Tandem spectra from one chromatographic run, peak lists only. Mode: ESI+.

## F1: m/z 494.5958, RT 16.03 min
[59.921]=27; [86.059]=88; [104.097]=1000; [146.979]=34; [184.091]=965; [256.068]=22; [308.099]=26; [311.209]=28; [348.201]=24; [364.115]=62; [365.127]=125; [421.182]=91; [476.266]=121; [477.163]=32

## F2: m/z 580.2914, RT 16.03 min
[86.072]=36; [104.118]=133; [184.101]=1000; [185.017]=212; [525.232]=34

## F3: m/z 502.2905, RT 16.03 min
[56.930]=88; [66.963]=98; [70.982]=293; [85.055]=184; [86.085]=255; [86.985]=154; [88.022]=444; [89.055]=824; [95.076]=97; [119.092]=161; [133.042]=826; [135.061]=125; [159.058]=83; [163.984]=143; [165.078]=362; [177.110]=240; [199.104]=104; [209.100]=203; [247.266]=243; [271.124]=87; [291.234]=568; [339.215]=265; [359.091]=749; [361.312]=481; [361.773]=112; [443.299]=1000; [459.354]=372; [485.411]=404

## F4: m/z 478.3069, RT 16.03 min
[71.050]=71; [81.083]=27; [85.100]=29; [86.121]=1000; [95.072]=34; [125.026]=118; [149.055]=38; [162.995]=202; [181.068]=95; [183.966]=85; [221.122]=26; [223.045]=34; [225.095]=41; [227.077]=28; [239.188]=69; [241.062]=33; [283.280]=58; [297.160]=40; [301.076]=43; [337.288]=102; [371.087]=48; [419.321]=865

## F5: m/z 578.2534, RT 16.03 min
[86.074]=36; [104.101]=112; [184.123]=1000; [478.309]=25; [534.325]=32

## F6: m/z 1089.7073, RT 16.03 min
[86.068]=91; [147.066]=51; [184.067]=1000; [185.129]=77; [240.138]=46; [293.985]=50; [459.424]=184; [461.236]=97; [478.274]=130; [496.297]=449; [497.348]=71; [518.606]=123; [519.307]=201; [520.365]=63; [521.711]=76; [535.273]=146; [536.216]=162; [537.105]=81; [553.544]=59; [567.160]=49; [594.154]=53; [594.598]=71; [595.140]=74; [595.446]=142; [596.312]=206; [620.048]=51; [660.088]=42; [893.599]=65

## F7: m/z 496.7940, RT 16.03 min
[60.003]=22; [86.105]=86; [104.103]=776; [105.098]=36; [124.898]=23; [184.015]=1000; [184.944]=85; [313.367]=38; [384.859]=21; [478.333]=134; [479.255]=46

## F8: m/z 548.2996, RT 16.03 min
[104.082]=79; [111.019]=28; [119.063]=1000; [133.052]=162; [184.138]=161; [184.995]=26; [263.091]=136; [397.232]=39; [531.293]=67

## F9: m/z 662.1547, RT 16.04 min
[67.051]=31; [81.044]=201; [83.116]=183; [89.090]=23; [104.065]=27; [123.093]=737; [129.034]=21; [141.084]=147; [158.159]=34; [184.099]=1000; [198.035]=43; [201.035]=44; [228.266]=41; [275.255]=20; [328.189]=24; [401.227]=21; [411.817]=44; [426.942]=29; [453.815]=56; [479.173]=21; [482.807]=26; [496.133]=23; [510.846]=52; [537.996]=57; [619.726]=27; [620.222]=25; [645.172]=21

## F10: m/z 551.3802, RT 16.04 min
[147.035]=91; [184.123]=46; [492.386]=1000

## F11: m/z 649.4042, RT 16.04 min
[86.031]=21; [122.079]=77; [134.027]=25; [140.102]=82; [152.040]=75; [170.058]=33; [184.066]=334; [185.138]=32; [188.063]=115; [205.995]=23; [220.053]=80; [276.073]=39; [294.063]=57; [346.344]=1000; [547.389]=271; [565.375]=386; [577.426]=26; [595.412]=38; [613.330]=29

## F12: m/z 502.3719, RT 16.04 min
[61.920]=154; [71.074]=380; [85.057]=236; [86.056]=293; [87.053]=145; [88.105]=583; [89.036]=809; [107.092]=119; [119.013]=174; [121.041]=601; [133.043]=871; [147.186]=120; [162.956]=132; [163.975]=143; [165.008]=590; [177.173]=358; [209.149]=264; [247.162]=411; [291.247]=674; [315.246]=108; [339.265]=192; [341.096]=114; [359.203]=1000; [361.278]=601; [443.235]=515; [459.308]=457; [484.353]=126; [485.425]=240

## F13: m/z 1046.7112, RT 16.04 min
[87.044]=24; [105.080]=221; [146.914]=159; [313.365]=54; [314.373]=25; [346.270]=46; [347.317]=41; [459.260]=960; [460.309]=716; [492.366]=1000; [493.354]=847; [518.429]=395; [519.303]=385; [551.411]=393; [552.406]=423

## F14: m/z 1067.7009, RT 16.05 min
[86.069]=207; [105.010]=203; [184.036]=1000; [185.128]=202; [198.011]=96; [284.094]=36; [367.932]=42; [459.390]=51; [478.258]=53; [483.226]=90; [496.236]=87; [497.214]=171; [498.254]=39; [511.347]=58; [529.395]=131; [530.237]=48; [530.993]=41; [552.386]=54; [553.158]=39; [556.181]=52; [571.972]=55; [572.335]=41; [573.404]=266; [574.359]=127; [707.516]=35; [724.272]=48; [863.618]=35; [1019.785]=43

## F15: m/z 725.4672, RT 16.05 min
[84.064]=196; [87.009]=341; [102.097]=271; [103.075]=79; [123.103]=204; [184.076]=1000; [185.080]=481; [185.944]=148; [202.021]=276; [203.186]=81; [216.095]=383; [217.124]=57; [285.150]=267; [286.314]=71; [302.213]=56; [326.157]=102; [367.154]=98; [385.189]=58; [467.266]=70; [467.843]=67; [476.889]=92; [485.167]=77; [517.782]=96; [568.354]=79; [574.928]=165; [618.407]=301; [707.226]=58; [725.471]=629

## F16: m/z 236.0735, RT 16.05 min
[54.997]=30; [56.001]=45; [57.035]=384; [57.996]=212; [58.941]=68; [68.954]=30; [71.039]=26; [76.999]=101; [81.028]=56; [81.933]=38; [87.050]=48; [95.009]=403; [96.001]=53; [105.011]=87; [133.100]=40; [135.069]=24; [137.079]=27; [141.031]=492; [148.038]=33; [152.087]=25; [162.066]=40; [175.911]=23; [179.114]=122; [180.142]=357; [200.061]=27; [218.163]=46; [218.976]=1000; [221.068]=22

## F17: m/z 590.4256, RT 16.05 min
[71.028]=144; [85.074]=70; [87.009]=85; [89.025]=443; [104.073]=151; [117.115]=40; [119.041]=126; [121.095]=106; [123.060]=51; [130.063]=54; [133.123]=568; [149.030]=50; [165.013]=153; [177.020]=96; [184.082]=1000; [247.162]=210; [273.105]=38; [291.182]=452; [335.058]=44; [351.033]=57; [352.134]=48; [427.475]=47; [447.214]=57; [478.314]=50; [531.264]=39; [572.235]=68; [573.256]=53; [573.681]=45

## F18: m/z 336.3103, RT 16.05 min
[54.921]=86; [56.902]=352; [58.996]=53; [66.992]=71; [69.013]=160; [71.000]=289; [80.938]=246; [83.045]=124; [89.060]=1000; [92.989]=40; [95.063]=258; [97.131]=122; [99.957]=51; [107.112]=77; [109.093]=119; [111.077]=111; [120.986]=68; [123.096]=153; [124.089]=77; [133.085]=229; [135.123]=81; [137.038]=43; [148.924]=78; [149.991]=55; [151.077]=838; [175.058]=44; [301.294]=167; [319.110]=169

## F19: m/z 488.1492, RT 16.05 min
[86.066]=28; [95.119]=30; [105.035]=126; [121.013]=22; [123.014]=82; [137.052]=23; [346.290]=230; [347.303]=218; [348.285]=1000; [411.109]=116; [419.002]=21; [471.317]=52

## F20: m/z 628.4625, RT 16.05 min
[71.065]=321; [85.008]=372; [87.017]=285; [89.012]=556; [102.107]=224; [104.102]=1000; [110.945]=329; [117.094]=276; [133.072]=540; [176.966]=256; [184.088]=377; [201.120]=184; [202.088]=179; [223.280]=187; [228.153]=263; [239.028]=272; [240.029]=188; [241.046]=243; [257.090]=179; [300.831]=702; [301.181]=430; [328.245]=314; [343.241]=177; [355.087]=220; [428.304]=194; [492.343]=344; [526.343]=473; [582.336]=273

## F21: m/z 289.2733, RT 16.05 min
[42.929]=168; [54.963]=136; [57.012]=1000; [68.941]=92; [71.093]=717; [81.096]=95; [89.028]=104; [99.079]=512; [107.069]=170; [109.143]=124; [121.107]=163; [123.126]=117; [133.150]=77; [134.978]=82; [147.005]=111; [148.174]=83; [149.046]=188; [161.035]=69; [163.113]=86; [172.978]=67; [186.996]=89; [197.131]=71; [201.116]=74; [215.172]=127; [229.039]=108; [233.081]=75; [243.033]=85; [271.244]=299

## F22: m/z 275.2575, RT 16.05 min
[56.958]=780; [69.032]=230; [71.099]=432; [81.105]=296; [85.030]=241; [89.054]=512; [93.027]=163; [95.084]=388; [105.037]=1000; [107.069]=409; [111.149]=173; [119.043]=208; [121.044]=299; [130.956]=200; [135.128]=305; [147.054]=194; [149.110]=392; [151.041]=164; [159.124]=178; [161.030]=196; [163.152]=182; [175.076]=168; [177.199]=153; [187.074]=179; [197.027]=430; [201.129]=493; [217.127]=218; [257.209]=825

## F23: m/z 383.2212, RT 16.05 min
[54.992]=227; [56.979]=662; [66.981]=726; [69.066]=225; [71.052]=396; [81.000]=446; [83.077]=450; [89.073]=242; [95.090]=896; [96.999]=403; [99.041]=399; [111.049]=458; [113.128]=238; [121.151]=383; [123.130]=518; [131.108]=223; [163.875]=271; [165.057]=285; [197.058]=901; [283.179]=474; [309.130]=653; [323.138]=723; [327.017]=866; [337.094]=392; [339.280]=478; [347.124]=398; [351.253]=221; [365.238]=1000

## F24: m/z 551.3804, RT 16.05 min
[104.129]=520; [146.949]=70; [347.368]=51; [492.483]=126; [493.374]=1000

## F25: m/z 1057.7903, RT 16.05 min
[184.172]=824; [258.196]=35; [452.488]=21; [511.581]=338; [528.644]=25; [529.491]=1000; [543.451]=25

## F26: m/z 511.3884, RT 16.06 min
[71.069]=66; [125.066]=172; [163.027]=284; [181.019]=108; [184.146]=267; [185.064]=52; [452.386]=1000

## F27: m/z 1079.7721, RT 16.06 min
[86.117]=59; [147.024]=50; [346.371]=49; [492.395]=1000; [551.413]=404

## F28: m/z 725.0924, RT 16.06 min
[83.989]=746; [87.022]=1000; [102.085]=720; [123.092]=697; [166.048]=312; [183.825]=228; [184.162]=593; [185.067]=188; [202.101]=828; [216.105]=951; [284.003]=268; [284.897]=407; [285.309]=501; [298.130]=226; [325.663]=242; [367.120]=210; [375.926]=232; [385.222]=208; [426.225]=380; [467.276]=345; [476.319]=245; [485.335]=366; [517.304]=371; [517.845]=194; [574.494]=205; [618.049]=447; [647.067]=242; [674.856]=246

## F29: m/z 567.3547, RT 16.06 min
[86.116]=141; [104.048]=1000; [508.324]=524; [511.395]=22

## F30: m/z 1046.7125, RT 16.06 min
[86.111]=126; [104.090]=1000; [146.970]=63; [184.055]=534; [346.333]=20; [459.283]=233; [460.272]=258; [461.268]=141; [492.325]=220; [493.327]=301; [494.336]=179; [502.335]=44; [511.450]=73; [518.462]=66; [519.267]=102; [519.600]=28; [520.398]=306; [529.428]=254; [551.432]=69; [552.361]=125; [553.381]=85

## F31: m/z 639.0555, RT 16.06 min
[104.115]=27; [105.907]=26; [111.080]=29; [181.961]=24; [184.051]=1000; [185.110]=351; [186.094]=280; [187.201]=63; [201.189]=35; [252.938]=33; [267.887]=25; [300.286]=52; [322.262]=27; [394.778]=43; [401.111]=35; [401.955]=26; [417.250]=32; [427.331]=52; [484.404]=29; [486.961]=39; [498.261]=26; [527.008]=39; [553.712]=24; [583.340]=76; [583.849]=44; [609.050]=25; [621.298]=84; [622.831]=33

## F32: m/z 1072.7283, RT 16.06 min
[86.105]=108; [104.134]=1000; [146.979]=107; [184.075]=58; [339.344]=45; [346.277]=40; [485.332]=748; [486.143]=26; [491.882]=21; [492.358]=804; [544.398]=339; [551.427]=322

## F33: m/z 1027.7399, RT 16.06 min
[86.059]=74; [87.094]=28; [105.096]=245; [106.098]=48; [184.073]=1000; [185.093]=347; [186.021]=172; [347.237]=27; [478.380]=46; [479.346]=44; [480.381]=50; [481.352]=37; [496.321]=130; [496.720]=25; [497.376]=241; [498.451]=234; [499.382]=139; [511.322]=39; [512.384]=65; [513.501]=77; [514.488]=33; [529.417]=123; [530.067]=29; [530.432]=234; [531.416]=334; [532.368]=155

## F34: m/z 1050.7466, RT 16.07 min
[86.087]=69; [104.093]=771; [105.119]=152; [124.987]=26; [184.060]=1000; [185.056]=213; [186.080]=70; [504.428]=40; [505.417]=73; [506.363]=48; [511.446]=50; [512.401]=70; [513.485]=49; [522.385]=198; [523.400]=256; [524.389]=175; [529.419]=186; [530.461]=296; [531.443]=187

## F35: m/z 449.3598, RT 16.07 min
[56.990]=190; [59.021]=21; [68.992]=30; [71.052]=599; [83.037]=68; [85.105]=366; [97.068]=49; [102.111]=27; [119.130]=43; [133.032]=28; [140.990]=1000; [148.977]=158; [202.145]=24; [290.957]=25; [347.190]=21; [354.960]=24; [362.063]=23; [432.341]=24

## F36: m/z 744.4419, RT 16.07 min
[81.051]=115; [84.113]=70; [86.015]=132; [86.994]=166; [94.980]=111; [123.064]=129; [131.147]=118; [133.043]=143; [149.028]=76; [184.076]=1000; [191.094]=80; [216.185]=89; [238.246]=87; [266.117]=226; [303.868]=83; [304.293]=75; [374.039]=111; [379.326]=110; [394.983]=85; [477.527]=86; [561.391]=237; [642.376]=156; [663.164]=68; [675.232]=75; [682.288]=76; [685.653]=75; [700.548]=79; [706.349]=78

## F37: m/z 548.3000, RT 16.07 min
[59.966]=28; [71.010]=22; [74.025]=20; [86.092]=97; [87.017]=22; [104.070]=472; [105.007]=34; [119.134]=507; [120.141]=166; [133.096]=94; [133.958]=25; [146.958]=44; [165.084]=25; [184.028]=1000; [185.052]=346; [199.177]=25; [262.987]=35; [264.089]=37; [344.325]=25; [380.726]=31; [489.864]=21; [490.298]=390; [490.724]=29; [495.593]=24; [513.429]=29; [531.126]=24; [531.454]=31; [532.288]=37

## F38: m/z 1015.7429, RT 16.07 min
[80.916]=27; [104.116]=842; [145.008]=20; [146.974]=26; [184.059]=905; [257.860]=49; [458.952]=25; [459.301]=108; [460.173]=177; [461.337]=70; [461.760]=26; [478.339]=68; [494.916]=26; [496.331]=250; [496.655]=63; [502.204]=50; [511.390]=215; [518.597]=23; [519.486]=47; [520.433]=256; [529.453]=1000; [530.057]=49; [530.674]=25; [534.522]=21

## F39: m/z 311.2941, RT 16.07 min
[54.896]=70; [57.039]=255; [66.962]=54; [71.054]=91; [72.980]=241; [81.036]=125; [83.042]=152; [85.099]=112; [91.042]=209; [95.039]=116; [97.104]=142; [109.050]=180; [111.084]=73; [121.080]=52; [123.108]=111; [135.102]=85; [139.031]=46; [149.030]=63; [151.087]=48; [160.989]=70; [221.108]=925; [225.023]=443; [227.024]=88; [239.048]=1000; [255.183]=63; [265.070]=47; [269.185]=62; [293.272]=84

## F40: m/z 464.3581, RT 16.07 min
[56.931]=39; [72.956]=47; [88.020]=22; [91.058]=32; [95.041]=21; [123.133]=40; [149.010]=54; [154.935]=21; [166.997]=24; [171.173]=1000; [223.027]=21; [342.971]=39; [359.061]=49; [360.297]=23; [360.991]=310; [364.306]=20; [431.103]=133

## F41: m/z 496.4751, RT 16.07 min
[88.122]=65; [104.896]=1000; [183.996]=906; [258.214]=125; [419.360]=68; [478.457]=509

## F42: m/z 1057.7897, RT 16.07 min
[125.051]=25; [184.110]=1000; [185.027]=218; [186.095]=69; [258.114]=24; [511.462]=106; [512.438]=149; [513.470]=105; [529.541]=385; [530.476]=596; [531.429]=420

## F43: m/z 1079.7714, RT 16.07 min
[86.114]=137; [87.099]=27; [105.097]=237; [106.079]=31; [146.904]=97; [346.326]=54; [347.291]=29; [492.384]=797; [493.382]=1000; [494.354]=582; [551.449]=268; [552.381]=371; [553.357]=249

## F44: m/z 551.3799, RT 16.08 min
[86.102]=94; [146.964]=53; [149.054]=22; [184.086]=1000; [221.092]=81; [225.054]=49; [239.099]=86; [295.139]=34; [298.980]=42; [345.352]=49; [369.194]=29; [491.402]=829

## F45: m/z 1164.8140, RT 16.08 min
[86.072]=54; [104.106]=163; [124.982]=32; [184.110]=1000; [492.344]=42; [511.460]=49; [529.455]=177; [636.477]=157

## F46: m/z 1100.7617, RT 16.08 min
[86.011]=80; [184.072]=1000; [492.174]=122; [511.174]=38; [511.502]=84; [529.086]=31; [529.473]=435; [551.293]=25; [554.081]=23; [554.417]=62; [572.068]=23; [572.482]=427

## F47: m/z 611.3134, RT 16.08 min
[86.038]=379; [102.083]=253; [104.137]=928; [184.037]=317; [239.982]=81; [262.924]=360; [267.963]=921; [270.118]=76; [283.856]=101; [285.087]=99; [294.046]=315; [305.990]=124; [322.058]=1000; [324.009]=161; [336.238]=102; [354.201]=222; [355.085]=249; [356.110]=509; [372.212]=146; [380.279]=112; [457.327]=354; [478.232]=86; [497.077]=124; [519.276]=117; [520.414]=73; [522.333]=96; [563.383]=242; [593.303]=174

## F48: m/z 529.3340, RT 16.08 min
[86.867]=71; [87.871]=82; [88.886]=81; [105.974]=287; [126.003]=57; [183.930]=1000; [184.808]=449; [258.181]=220; [346.367]=335

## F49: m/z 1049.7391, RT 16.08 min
[86.065]=77; [104.139]=820; [105.069]=21; [125.006]=20; [184.017]=1000; [258.076]=30; [504.360]=112; [510.309]=111; [520.326]=35; [521.436]=27; [522.425]=467; [528.461]=463; [529.446]=22; [530.457]=30

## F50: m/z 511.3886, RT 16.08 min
[71.057]=61; [72.084]=21; [86.035]=1000; [87.080]=248; [89.074]=125; [104.127]=53; [124.913]=145; [133.120]=125; [162.930]=255; [163.964]=56; [177.040]=35; [181.057]=76; [182.076]=24; [184.108]=264; [185.060]=94; [186.043]=44; [273.240]=34; [317.357]=40; [327.264]=65; [452.354]=116; [452.889]=30; [453.322]=827

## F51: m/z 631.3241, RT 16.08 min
[86.123]=178; [100.089]=61; [183.969]=46; [185.104]=43; [202.167]=48; [255.775]=61; [256.099]=57; [272.100]=155; [281.952]=632; [284.126]=56; [299.786]=70; [300.321]=42; [312.113]=115; [313.975]=317; [329.858]=130; [346.300]=508; [367.961]=45; [381.826]=44; [402.295]=54; [409.994]=42; [438.482]=42; [511.439]=150; [512.183]=45; [526.216]=198; [529.299]=532; [547.273]=82; [565.324]=58; [585.296]=1000

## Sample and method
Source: Homo sapiens
MS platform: Orbitrap Eclipse
Preparation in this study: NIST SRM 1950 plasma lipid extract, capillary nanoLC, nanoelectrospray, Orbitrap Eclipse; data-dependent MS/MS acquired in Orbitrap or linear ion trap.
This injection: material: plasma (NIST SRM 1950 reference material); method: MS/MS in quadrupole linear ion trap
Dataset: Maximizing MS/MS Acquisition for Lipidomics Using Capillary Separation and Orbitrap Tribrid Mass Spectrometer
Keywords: lipidomics, nanoLC, tribrid instrument
Repository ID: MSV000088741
